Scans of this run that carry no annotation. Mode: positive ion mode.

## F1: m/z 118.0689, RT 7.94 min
mzs = [118.069, 94.930, 92.933, 92.924, 104.923, 114.939]
intensities = [1000, 192, 94, 83, 83, 83]

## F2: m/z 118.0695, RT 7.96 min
mzs = [118.069, 112.936, 92.936, 94.932, 76.922, 112.921]
intensities = [1000, 137, 121, 108, 88, 54]

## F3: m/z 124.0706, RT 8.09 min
mzs = [124.070, 83.049]
intensities = [1000, 81]

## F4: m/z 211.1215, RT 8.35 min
mzs = [211.122, 86.086, 154.057, 183.131, 98.037, 183.070, 95.017, 171.095, 155.062, 118.037, 188.969]
intensities = [1000, 106, 89, 66, 53, 46, 44, 44, 38, 33, 26]

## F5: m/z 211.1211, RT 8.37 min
mzs = [211.122, 86.085, 114.079, 81.060, 98.049, 167.134, 154.058, 139.120, 180.095, 171.100, 193.062]
intensities = [1000, 170, 147, 100, 97, 93, 90, 77, 63, 57, 53]

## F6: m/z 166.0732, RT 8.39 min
mzs = [124.074, 120.067, 149.042, 148.072, 98.045, 121.071, 122.070, 84.032, 103.040, 125.080, 142.957, 107.052, 139.075]
intensities = [1000, 898, 180, 85, 75, 71, 71, 64, 61, 61, 61, 54, 54]

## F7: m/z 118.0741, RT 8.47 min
mzs = [118.074, 94.932, 76.926]
intensities = [1000, 45, 27]

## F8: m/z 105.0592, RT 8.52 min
mzs = [105.059, 103.044, 79.047]
intensities = [1000, 167, 88]

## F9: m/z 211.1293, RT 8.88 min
mzs = [211.128, 86.090, 145.037, 154.056, 151.077, 193.109, 98.052, 175.083, 144.069]
intensities = [1000, 287, 96, 82, 73, 58, 56, 53, 47]

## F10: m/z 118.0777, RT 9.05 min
mzs = [118.079, 76.929, 75.040, 92.943, 77.916]
intensities = [1000, 141, 121, 121, 56]

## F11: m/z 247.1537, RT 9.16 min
mzs = [124.081, 125.080, 181.966, 155.989, 165.111, 190.107, 153.080, 156.971, 206.174]
intensities = [1000, 319, 219, 148, 119, 114, 95, 86, 71]

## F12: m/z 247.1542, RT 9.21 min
mzs = [124.081, 80.941, 148.079, 181.964, 189.124, 206.111, 76.929, 158.959, 162.085, 247.152, 165.101, 187.077]
intensities = [1000, 240, 142, 142, 112, 94, 64, 60, 60, 60, 52, 52]

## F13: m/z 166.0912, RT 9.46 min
mzs = [166.093, 124.084, 83.057, 124.061, 120.072, 149.078, 125.044, 139.119, 123.094, 125.065, 126.124, 84.042, 138.101, 130.956]
intensities = [1000, 579, 193, 142, 133, 114, 98, 73, 66, 66, 66, 63, 60, 51]

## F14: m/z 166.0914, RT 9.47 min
mzs = [124.084, 166.093, 84.038, 120.068, 83.056, 125.065, 123.952, 151.115, 125.085, 96.076]
intensities = [1000, 950, 271, 186, 140, 93, 81, 78, 74, 43]

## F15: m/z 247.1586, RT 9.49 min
mzs = [124.082, 80.946, 109.073, 206.135, 199.952, 229.098, 148.079, 199.986, 162.091, 189.109, 206.097, 182.143, 93.953, 222.987]
intensities = [1000, 274, 105, 98, 86, 79, 75, 71, 68, 68, 68, 64, 60, 53]

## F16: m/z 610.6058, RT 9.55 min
mzs = [310.300, 565.547, 282.270, 566.549, 309.317, 311.303, 283.277, 327.328, 281.288, 299.295, 300.298, 328.334, 566.482, 190.894, 567.565, 204.981, 219.107, 212.977]
intensities = [1000, 908, 893, 299, 185, 175, 174, 165, 115, 96, 60, 55, 51, 49, 40, 38, 36, 35]

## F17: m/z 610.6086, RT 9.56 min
mzs = [310.301, 282.271, 565.550, 566.553, 309.317, 299.302, 281.288, 311.302, 327.325, 283.277, 300.302, 567.552, 282.210, 208.906, 281.260, 547.538, 327.373, 299.242]
intensities = [1000, 918, 733, 376, 188, 150, 125, 114, 93, 82, 74, 68, 44, 30, 29, 28, 27, 27]

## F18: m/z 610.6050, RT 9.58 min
mzs = [565.548, 282.269, 310.302, 566.553, 281.288, 309.317, 299.296, 311.307, 327.325, 283.276, 300.296, 567.558, 328.338, 190.898, 312.325, 282.319, 181.870, 329.345]
intensities = [1000, 683, 676, 265, 171, 157, 151, 151, 122, 98, 47, 43, 28, 27, 27, 25, 23, 23]

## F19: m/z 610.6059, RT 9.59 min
mzs = [565.550, 282.271, 310.302, 566.557, 309.320, 283.275, 311.302, 281.286, 327.329, 299.296, 300.311, 567.558, 548.561, 346.129, 566.489, 284.268, 328.295, 190.891]
intensities = [1000, 899, 809, 322, 244, 213, 181, 165, 156, 113, 64, 57, 47, 45, 42, 35, 33, 33]

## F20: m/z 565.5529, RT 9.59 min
mzs = [282.270, 310.301, 327.329, 565.549, 299.298, 311.305, 281.289, 283.271, 309.316, 300.302, 190.906, 328.331, 328.305, 323.883, 228.117, 178.902, 301.304, 527.328]
intensities = [1000, 905, 410, 400, 349, 321, 268, 182, 145, 119, 76, 76, 55, 44, 34, 32, 32, 32]

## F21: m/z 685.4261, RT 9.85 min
mzs = [685.425, 440.198, 591.567, 190.899, 168.908, 665.464, 97.100, 384.135, 90.976, 327.076, 449.978, 609.398, 601.719, 284.818, 82.946, 149.069, 251.036, 268.823]
intensities = [1000, 22, 17, 14, 13, 12, 12, 12, 12, 12, 11, 11, 10, 10, 10, 9, 9, 9]

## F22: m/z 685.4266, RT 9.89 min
mzs = [685.431, 665.447, 216.925, 90.980, 80.948, 306.990, 670.759, 457.389, 665.513, 148.069, 420.794, 345.996, 82.943, 226.943, 683.199, 317.058, 487.275, 189.073]
intensities = [1000, 65, 31, 30, 29, 28, 28, 26, 26, 25, 25, 24, 24, 24, 23, 21, 21, 20]

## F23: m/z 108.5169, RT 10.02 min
mzs = [97.009, 88.007, 96.009, 106.012, 87.004, 98.012, 78.998, 105.012, 75.942, 76.997]
intensities = [1000, 694, 544, 488, 213, 200, 188, 175, 144, 119]

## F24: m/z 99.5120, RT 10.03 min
mzs = [97.010, 88.004, 98.009, 92.949, 74.940, 87.006, 78.993, 90.953, 89.003]
intensities = [1000, 197, 128, 43, 38, 37, 30, 30, 26]

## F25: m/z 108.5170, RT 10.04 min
mzs = [87.004, 96.010, 97.008, 106.015, 105.015, 98.013, 95.010, 86.007, 88.002, 82.998, 98.948, 100.943, 76.997, 77.997, 92.949, 93.957]
intensities = [1000, 787, 481, 459, 167, 166, 132, 86, 67, 60, 43, 40, 39, 30, 27, 23]

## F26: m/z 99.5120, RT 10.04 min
mzs = [97.009, 88.003, 96.010, 87.004, 98.007, 78.999, 92.940, 74.936]
intensities = [1000, 162, 130, 120, 100, 45, 26, 23]

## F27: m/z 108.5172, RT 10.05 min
mzs = [87.004, 96.009, 86.006, 105.013, 97.013, 95.010, 99.011, 106.015, 88.005, 86.076, 90.945, 77.998, 88.950]
intensities = [1000, 613, 163, 139, 87, 49, 48, 43, 40, 37, 36, 32, 20]

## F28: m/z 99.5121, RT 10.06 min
mzs = [97.009, 96.009, 87.004, 88.003, 98.009, 88.024, 89.009, 90.947, 97.118, 92.953, 74.934, 89.939, 94.941, 83.939]
intensities = [1000, 521, 440, 228, 86, 72, 67, 63, 49, 41, 40, 37, 37, 22]

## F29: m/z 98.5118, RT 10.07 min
mzs = [96.009, 87.004, 97.007, 88.003, 90.947, 86.006, 95.013, 77.998, 77.987, 78.997, 79.014]
intensities = [1000, 738, 151, 141, 79, 78, 46, 25, 23, 21, 21]

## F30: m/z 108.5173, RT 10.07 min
mzs = [87.004, 96.008, 95.010, 86.004, 105.016, 90.950, 99.015, 89.011, 98.013, 95.949, 106.011]
intensities = [1000, 736, 98, 64, 46, 43, 30, 27, 26, 22, 21]

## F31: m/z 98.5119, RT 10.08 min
mzs = [96.009, 87.004, 97.010, 88.004, 86.005, 77.999, 77.002, 90.945, 87.115, 87.100, 88.023]
intensities = [1000, 958, 238, 75, 71, 52, 28, 27, 26, 24, 23]

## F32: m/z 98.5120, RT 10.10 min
mzs = [87.005, 96.009, 90.948, 95.012, 77.998, 88.023, 97.011, 86.982, 86.957, 87.048]
intensities = [1000, 894, 108, 105, 99, 31, 25, 25, 22, 22]

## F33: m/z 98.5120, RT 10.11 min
mzs = [96.009, 87.004, 86.006, 90.950, 97.009, 77.998, 96.111]
intensities = [1000, 728, 68, 58, 39, 36, 20]

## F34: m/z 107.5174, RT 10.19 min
mzs = [86.006, 96.009, 87.004, 95.012, 78.000, 104.018, 99.944, 99.039, 77.002, 89.927, 98.014, 97.947]
intensities = [1000, 862, 749, 749, 374, 192, 182, 167, 143, 143, 108, 54]

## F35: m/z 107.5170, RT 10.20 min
mzs = [86.006, 95.012, 87.006, 96.010, 104.015, 89.964, 88.932, 90.948, 89.938]
intensities = [1000, 412, 398, 302, 167, 78, 69, 63, 58]

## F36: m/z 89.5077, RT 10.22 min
mzs = [87.004, 86.007]
intensities = [1000, 55]

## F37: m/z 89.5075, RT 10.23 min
mzs = [87.004, 88.004, 77.999]
intensities = [1000, 37, 26]

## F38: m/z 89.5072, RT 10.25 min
mzs = [87.004, 86.006]
intensities = [1000, 56]

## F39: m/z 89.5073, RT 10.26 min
mzs = [87.004, 77.999, 86.006]
intensities = [1000, 74, 72]

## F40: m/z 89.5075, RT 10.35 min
mzs = [87.004, 86.009, 77.999]
intensities = [1000, 25, 24]

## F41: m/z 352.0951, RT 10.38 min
mzs = [329.077, 172.006, 330.083, 175.975, 307.853, 311.937, 285.086, 229.027, 240.986, 179.118, 314.334, 247.827, 231.048, 297.053, 146.958, 281.066, 331.093, 214.878]
intensities = [1000, 251, 183, 175, 175, 171, 159, 143, 135, 120, 120, 116, 112, 112, 108, 108, 108, 104]

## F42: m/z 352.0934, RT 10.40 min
mzs = [329.080, 125.078, 229.023, 139.982, 249.848, 154.108, 186.988, 124.041, 347.092, 255.979, 193.137, 195.020, 301.095, 114.939, 308.870, 270.007, 330.088, 90.948]
intensities = [1000, 141, 129, 117, 117, 114, 114, 108, 108, 102, 99, 99, 96, 90, 90, 87, 87, 81]

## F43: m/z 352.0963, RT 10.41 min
mzs = [329.080, 281.050, 330.079, 187.023, 327.074, 287.039, 328.997, 320.008, 285.134, 285.096, 243.012, 283.796, 196.976, 273.847, 296.061, 227.017, 260.872, 285.984]
intensities = [1000, 244, 215, 192, 189, 157, 141, 115, 112, 109, 106, 103, 99, 99, 99, 96, 96, 96]

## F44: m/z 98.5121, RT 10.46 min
mzs = [96.008, 87.004, 95.010, 77.998, 90.946]
intensities = [1000, 979, 446, 233, 105]

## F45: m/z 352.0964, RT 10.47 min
mzs = [329.079, 287.036, 250.028, 282.874, 285.086, 273.823, 305.045, 305.106, 117.957, 185.007, 182.959, 274.873, 132.971, 191.119, 308.039, 308.874, 257.007, 153.067]
intensities = [1000, 158, 132, 132, 132, 128, 121, 117, 113, 109, 106, 106, 102, 102, 102, 102, 91, 87]

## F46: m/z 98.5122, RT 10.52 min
mzs = [87.004, 96.009, 87.072, 78.001, 79.018, 97.008]
intensities = [1000, 982, 128, 93, 89, 82]

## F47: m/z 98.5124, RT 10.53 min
mzs = [96.009, 87.004, 86.006, 95.009, 88.940]
intensities = [1000, 739, 82, 76, 51]

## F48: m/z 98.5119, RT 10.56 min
mzs = [96.010, 87.004, 90.948, 98.510, 87.507, 87.157]
intensities = [1000, 428, 152, 115, 78, 75]

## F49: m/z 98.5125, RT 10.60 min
mzs = [96.009, 87.006, 95.010, 90.944, 90.959, 96.048]
intensities = [1000, 708, 62, 57, 51, 51]

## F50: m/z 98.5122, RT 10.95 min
mzs = [96.009, 87.005]
intensities = [1000, 514]

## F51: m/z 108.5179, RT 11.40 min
mzs = [87.004, 96.010, 105.021, 95.991, 99.013, 90.945, 95.010]
intensities = [1000, 995, 316, 167, 110, 100, 100]

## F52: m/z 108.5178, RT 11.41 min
mzs = [96.010, 87.005, 95.013, 79.943, 77.006, 94.905, 98.019, 105.015, 96.063]
intensities = [1000, 703, 165, 87, 84, 81, 81, 81, 42]

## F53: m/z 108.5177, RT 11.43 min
mzs = [96.009, 87.005, 95.011, 88.024, 97.011, 99.011, 82.998, 87.088]
intensities = [1000, 968, 153, 115, 112, 96, 45, 38]

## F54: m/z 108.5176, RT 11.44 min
mzs = [96.010, 87.004, 77.998, 86.007, 105.011, 98.013, 95.035]
intensities = [1000, 552, 95, 65, 63, 58, 56]

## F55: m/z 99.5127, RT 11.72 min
mzs = [97.008, 87.005, 96.008, 97.994, 89.003, 96.897]
intensities = [1000, 490, 339, 176, 117, 46]

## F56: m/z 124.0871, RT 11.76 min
mzs = [124.089, 107.058, 100.006, 80.041]
intensities = [1000, 124, 111, 84]

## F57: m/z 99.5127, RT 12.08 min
mzs = [97.010, 98.009, 88.007, 97.094, 74.939, 89.003]
intensities = [1000, 171, 114, 62, 55, 48]

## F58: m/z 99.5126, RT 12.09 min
mzs = [88.003, 97.007, 87.004, 98.007]
intensities = [1000, 977, 174, 81]

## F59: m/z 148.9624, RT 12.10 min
mzs = [148.961, 116.973, 126.971, 93.956, 122.965, 142.956]
intensities = [1000, 296, 212, 99, 59, 54]

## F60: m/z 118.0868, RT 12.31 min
mzs = [118.087, 76.933]
intensities = [1000, 31]

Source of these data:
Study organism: Escherichia coli
MS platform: maXis 4G
Medium: tryptic soy broth
Extract: solid-phase extraction, methanol eluate
Material: culture supernatant
Study: AMG Bloom Attack
Keywords: bacteria, cultures, bloom
